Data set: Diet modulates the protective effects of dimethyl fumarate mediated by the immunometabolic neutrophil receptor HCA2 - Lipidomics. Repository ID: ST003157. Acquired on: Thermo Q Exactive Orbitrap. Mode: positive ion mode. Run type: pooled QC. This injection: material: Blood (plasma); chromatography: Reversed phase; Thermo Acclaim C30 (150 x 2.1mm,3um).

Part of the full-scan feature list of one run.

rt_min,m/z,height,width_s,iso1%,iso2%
5.66,651.3834,9.4e5,9,-,-
5.66,624.4465,7.1e5,9,-,-
5.66,926.1061,6.0e5,36,-,-
5.66,936.1047,4.9e5,41,-,-
5.66,971.9696,3.6e5,29,165,-
5.66,903.8420,3.5e5,48,78,-
5.66,1199.1094,2.7e5,35,-,-
5.70,774.5641,1.1e6,31,41,-
5.70,640.5355,1.1e6,9,-,-
5.70,441.2968,8.1e5,32,31,-
5.70,914.8476,4.8e5,41,69,-
5.70,957.2942,4.4e5,29,151,-
5.70,948.6220,4.0e5,40,-,-
5.70,853.6427,3.9e5,12,-,-
5.70,902.8335,3.6e5,41,-,-
5.70,1169.7588,3.5e5,33,-,-
5.70,1001.3205,3.4e5,28,193,-
5.70,1198.7740,3.2e5,34,81,-
5.70,986.6453,3.1e5,34,168,-
5.70,877.0735,2.9e5,48,-,-
5.70,926.6094,2.8e5,28,-,-
5.70,1168.4158,2.6e5,17,108,98
5.70,910.3445,2.5e5,47,90,-
5.70,837.5496,2.5e5,43,-,-
5.70,1140.0719,2.4e5,40,-,-
5.70,859.8152,2.3e5,39,-,-
5.75,669.4941,1.1e7,13,43,10
5.75,755.5604,4.6e6,10,46,15
5.75,782.4969,3.1e6,13,56,-
5.75,760.5156,3.0e6,13,52,-
5.75,480.2776,1.9e6,10,-,-
5.75,498.2883,1.2e6,7,-,-
5.75,850.4846,9.8e5,10,57,-
5.75,796.5479,7.7e5,16,40,-
5.75,918.4720,7.0e5,10,-,-
5.75,844.5564,6.7e5,48,-,-
5.75,925.8543,6.5e5,44,81,-
5.75,462.2670,6.2e5,10,-,-
5.75,833.8021,6.0e5,48,-,-
5.75,800.5778,5.8e5,18,-,-
5.75,739.5363,5.8e5,10,-,-
5.75,610.4205,5.1e5,10,-,-
5.75,866.3189,4.6e5,51,96,-
5.75,927.9432,4.6e5,28,-,-
5.75,750.5072,4.6e5,13,47,-
5.75,818.5891,4.5e5,26,58,-
5.75,737.4810,4.4e5,14,-,-
5.75,888.3317,4.0e5,48,79,-
5.75,881.5760,3.8e5,34,62,-
5.75,888.5834,3.5e5,52,55,-
5.75,1214.1206,3.3e5,19,-,-
5.75,892.0784,3.1e5,48,-,-
5.75,878.0806,2.9e5,22,100,-
5.75,1095.3755,2.3e5,35,-,-
5.78,798.5632,1.5e6,17,-,-
5.78,776.5794,1.4e6,12,44,-
5.78,596.5095,8.6e5,10,-,-
5.78,820.5472,7.5e5,14,56,-
5.78,1128.7347,7.5e5,7,54,-
5.78,822.2926,7.3e5,48,-,-
5.78,833.5502,6.7e5,45,54,-
5.78,740.4449,6.7e5,9,-,-
5.78,913.6001,6.3e5,36,-,-
5.78,877.5762,5.9e5,33,50,-
5.78,915.1001,5.7e5,36,-,-
5.78,816.5746,5.6e5,33,59,-
5.78,780.5531,5.4e5,13,-,-
5.78,823.5681,4.7e5,10,-,-
5.78,877.3254,4.6e5,50,80,-
5.78,842.5897,4.3e5,14,-,-
5.78,613.3834,4.1e5,9,-,-
5.78,838.5591,3.9e5,19,50,-
5.78,855.8151,3.9e5,51,90,-
5.78,903.0851,3.5e5,48,123,-
5.78,840.5739,3.5e5,16,-,-
5.78,1199.4441,3.5e5,27,-,-
5.78,892.3292,3.3e5,52,129,-
5.78,893.0879,3.2e5,48,77,-
5.78,782.5680,3.0e5,19,-,-
5.78,846.5625,3.0e5,14,58,-
5.78,910.5958,2.8e5,50,-,-
5.78,871.0726,2.6e5,35,-,-
5.78,1081.7069,2.6e5,36,-,-
5.78,1170.0936,2.6e5,33,-,-
5.78,806.5691,2.5e5,9,-,-
5.78,1110.3853,2.5e5,41,-,-
5.78,870.0652,2.4e5,41,-,-
5.78,880.5670,2.3e5,55,-,-
5.78,772.4913,2.3e5,9,-,-
5.82,606.4489,5.6e6,13,35,8
5.82,695.5096,3.3e6,11,39,-
5.82,338.3412,3.0e6,11,26,-
5.82,628.4311,2.4e6,11,34,-
5.82,360.3231,8.1e5,10,-,-
5.82,772.5482,7.2e5,25,40,-
5.82,855.5645,6.3e5,53,48,-
5.82,651.4028,5.8e5,9,-,-
5.82,942.6179,4.4e5,34,106,-
5.82,794.5323,3.1e5,14,-,-
5.82,1140.4083,2.5e5,40,-,-
5.82,864.5725,2.4e5,13,-,-
5.82,848.8091,2.4e5,29,-,-
5.87,673.5273,4.1e6,13,40,9
5.87,866.5695,3.6e5,54,81,-
5.90,602.4149,2.7e6,13,34,6
5.90,811.2862,7.6e5,45,65,-
5.90,665.4954,7.1e5,13,42,-
5.90,552.4829,6.7e5,9,-,-
5.90,844.3059,5.8e5,51,80,-
5.90,928.2785,5.1e5,33,-,-
5.90,833.0477,4.7e5,51,77,-
5.90,822.0414,4.1e5,61,120,-
5.90,990.6679,3.9e5,8,-,-
5.90,1090.3786,2.9e5,35,46,-
5.90,898.5903,2.8e5,45,119,-
5.90,699.4761,2.6e5,10,-,-
5.90,543.3415,2.4e5,10,-,-
5.90,1110.7217,2.3e5,45,64,-
5.94,580.4329,1.1e7,13,34,7
5.94,676.4906,2.8e6,16,40,11
5.94,855.3123,4.9e5,51,-,-
5.94,845.0612,3.1e5,43,97,-
5.94,856.0682,2.7e5,47,113,-
5.94,1155.0830,2.6e5,45,-,-
5.97,1031.3428,6.3e5,55,-,-
5.97,1061.0283,5.9e5,32,47,-
5.97,1061.3631,5.5e5,27,-,-
5.97,800.0284,4.6e5,55,-,-
5.97,811.0348,4.5e5,56,157,-
5.97,789.0225,4.3e5,30,143,-
5.97,822.7954,3.9e5,51,92,-
5.97,812.2935,3.4e5,35,-,-
5.97,834.5583,3.1e5,26,-,-
5.97,748.4883,2.8e5,14,48,-
5.97,1075.3684,2.6e5,50,155,-
6.00,726.5064,1.9e6,14,42,10
6.00,508.4566,5.8e5,9,32,-
6.00,1046.0177,4.4e5,50,97,-
6.00,800.7821,4.1e5,52,73,-
6.03,833.2992,6.0e5,48,76,-
6.07,1032.3469,5.7e5,29,105,-
6.07,632.4647,4.2e5,14,33,-
6.07,756.2539,4.0e5,40,-,-
6.07,778.0155,3.8e5,56,127,-
6.07,1060.6929,3.7e5,50,98,-
6.07,812.0408,3.5e5,32,78,-
6.07,779.2745,3.2e5,22,-,-
6.07,1076.3732,2.6e5,30,61,-
6.07,1037.6803,2.4e5,42,-,-
6.10,1046.3533,7.2e5,33,102,-
6.10,800.2796,6.4e5,40,47,-
6.10,800.5304,6.4e5,42,63,-
6.10,789.2732,6.3e5,47,64,-
6.10,778.2668,6.0e5,37,53,-
6.10,767.2603,5.2e5,48,58,-
6.10,1047.3589,4.2e5,29,96,-
6.10,1033.3564,3.8e5,22,-,-
6.10,993.6557,3.2e5,31,43,-
6.10,1062.3706,2.6e5,27,-,-
6.10,964.6421,2.5e5,35,52,-
6.10,978.6451,2.3e5,58,119,-
6.12,780.5538,8.8e5,12,50,-
6.12,464.4307,3.4e5,9,-,-
6.12,767.0089,3.4e5,47,140,-
6.12,447.4039,2.9e5,9,-,-
6.12,475.2970,2.7e5,9,-,-
6.12,756.0022,2.6e5,61,133,-
6.15,987.3178,9.8e5,43,172,-
6.15,1001.9928,9.5e5,53,151,-
6.15,1031.6781,9.4e5,29,97,-
6.15,649.5279,8.6e5,10,40,-
6.15,1016.6678,8.3e5,56,149,-
6.15,1033.0207,5.0e5,20,23,-
6.15,790.0278,3.2e5,42,83,-
6.15,745.2472,3.1e5,42,70,-
6.15,1033.6918,2.8e5,20,-,-
6.15,671.5099,2.6e5,10,29,-
6.15,1008.6660,2.3e5,34,50,-
6.18,702.5070,8.7e6,12,43,10
6.18,972.6423,1.0e6,54,157,-
6.18,724.4892,9.8e5,14,38,-
6.18,768.2682,2.5e5,25,47,-
6.18,1066.6948,2.4e5,49,-,-
6.18,792.4764,2.4e5,11,42,-
6.18,993.3204,2.3e5,40,57,-
6.23,661.5281,1.8e6,11,41,8
6.23,958.6361,1.3e6,38,-,-
6.23,776.5792,5.8e5,14,-,-
6.23,683.5100,5.8e5,11,37,-
6.23,693.5546,2.7e5,11,46,-
6.23,734.2408,2.4e5,35,-,-
6.27,958.3021,1.5e6,38,-,-
6.27,774.5648,9.4e5,21,48,-
6.27,606.4763,4.7e5,11,36,-
6.27,403.3778,2.3e5,9,-,-
6.30,958.9711,7.7e5,38,-,-
6.30,973.9831,6.7e5,28,48,-
6.33,852.5544,3.4e5,16,59,-
6.33,725.5597,3.1e5,13,42,-
6.33,428.3886,2.8e5,11,-,-
